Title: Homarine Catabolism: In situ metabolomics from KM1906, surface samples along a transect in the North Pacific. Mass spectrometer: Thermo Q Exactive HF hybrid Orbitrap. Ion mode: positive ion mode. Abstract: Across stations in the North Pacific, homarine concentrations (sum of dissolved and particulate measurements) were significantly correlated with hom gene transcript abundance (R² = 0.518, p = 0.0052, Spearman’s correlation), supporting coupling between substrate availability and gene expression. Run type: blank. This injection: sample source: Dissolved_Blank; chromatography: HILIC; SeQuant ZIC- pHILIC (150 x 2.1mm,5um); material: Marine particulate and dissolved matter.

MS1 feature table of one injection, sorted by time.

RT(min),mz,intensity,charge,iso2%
2.94,305.107,1.8e4,-,-
2.94,340.349,1.8e4,-,-
2.94,139.075,1.5e4,-,-
2.94,262.238,1.5e4,-,-
2.96,153.057,2.1e4,-,-
2.96,349.005,1.7e4,-,-
2.96,249.185,1.5e4,-,-
2.96,194.998,1.4e4,-,-
2.97,278.212,2.0e4,-,-
2.97,316.188,1.7e4,-,-
2.97,127.112,1.6e4,-,-
2.97,482.406,1.4e4,-,-
2.99,366.373,1.8e4,-,-
2.99,151.087,1.4e4,-,-
3.00,198.149,1.7e4,-,-
3.03,216.066,5.8e4,-,-
3.03,401.887,2.0e4,-,-
3.03,112.112,1.7e4,-,-
3.03,456.884,1.4e4,-,-
3.05,197.154,1.4e4,-,-
3.07,322.910,1.9e4,-,-
3.07,185.154,1.6e4,-,-
3.08,112.051,5.5e4,-,-
3.08,105.070,2.2e4,-,-
3.08,134.097,2.2e4,-,-
3.08,158.097,2.2e4,-,-
3.08,181.015,1.9e4,-,-
3.08,460.270,1.8e4,-,-
3.08,521.359,1.7e4,-,-
3.08,227.212,1.6e4,-,-
3.10,111.056,6.1e4,-,-
3.10,261.121,5.7e4,-,-
3.10,369.135,5.6e4,-,-
3.10,107.061,4.5e4,-,-
3.10,120.056,4.2e4,-,-
3.10,96.056,3.9e4,-,-
3.10,84.056,3.5e4,-,-
3.10,85.051,2.6e4,-,-
3.10,552.871,2.1e4,-,-
3.10,137.057,2.0e4,-,-
3.10,371.327,1.9e4,-,-
3.10,97.051,1.8e4,-,-
3.10,120.081,1.6e4,-,-
3.11,113.071,5.7e4,-,-
3.11,186.185,2.0e4,-,-
3.11,113.046,1.9e4,-,-
3.11,382.130,1.7e4,-,-
3.11,246.243,1.6e4,-,-
3.11,108.045,1.6e4,-,-
3.11,230.175,1.5e4,-,-
3.11,72.045,1.4e4,-,-
3.13,144.081,1.9e4,-,-
3.13,73.040,1.6e4,-,-
3.14,709.515,2.2e4,-,-
3.14,117.066,2.0e4,-,-
3.14,113.035,1.9e4,-,-
3.14,318.301,1.7e4,-,-
3.14,165.139,1.7e4,-,-
3.14,184.133,1.5e4,-,-
3.16,382.877,2.2e4,-,-
3.16,160.023,2.0e4,-,-
3.16,215.164,1.6e4,-,-
3.16,367.332,1.4e4,-,-
3.17,425.267,1.5e4,-,-
3.17,275.176,1.5e4,-,-
3.17,138.091,1.5e4,-,-
3.17,148.039,1.4e4,-,-
3.19,227.304,1.8e4,-,-
3.21,337.329,1.7e4,-,-
3.21,154.123,1.5e4,-,-
3.21,152.128,1.4e4,-,-
3.22,428.276,1.8e4,-,-
3.24,128.144,1.8e4,-,-
3.24,447.348,1.6e4,-,-
3.25,138.055,3.3e4,-,-
3.25,60.058,1.8e4,-,-
3.27,273.254,1.7e4,-,-
3.27,240.171,1.5e4,-,-
3.28,209.013,2.3e4,-,-
3.28,217.159,1.7e4,-,-
3.28,284.295,1.6e4,-,-
3.30,139.075,1.8e4,-,-
3.32,234.918,1.4e4,-,-
3.33,160.133,1.6e4,-,-
3.33,192.138,1.4e4,-,-
3.35,143.107,1.7e4,-,-
3.35,381.384,1.6e4,-,-
3.35,127.112,1.5e4,-,-
3.36,230.065,1.4e4,-,-
3.38,228.123,1.4e4,-,-
3.39,212.212,3.9e4,-,-
3.39,84.058,3.2e4,-,-
3.39,202.144,1.8e4,-,-
3.39,130.065,1.7e4,-,-
3.39,259.169,1.6e4,-,-
3.41,243.207,2.0e4,-,-
3.41,319.055,1.6e4,-,-
3.42,261.144,1.5e4,-,-
3.42,383.114,1.4e4,-,-
3.42,185.117,1.4e4,-,-
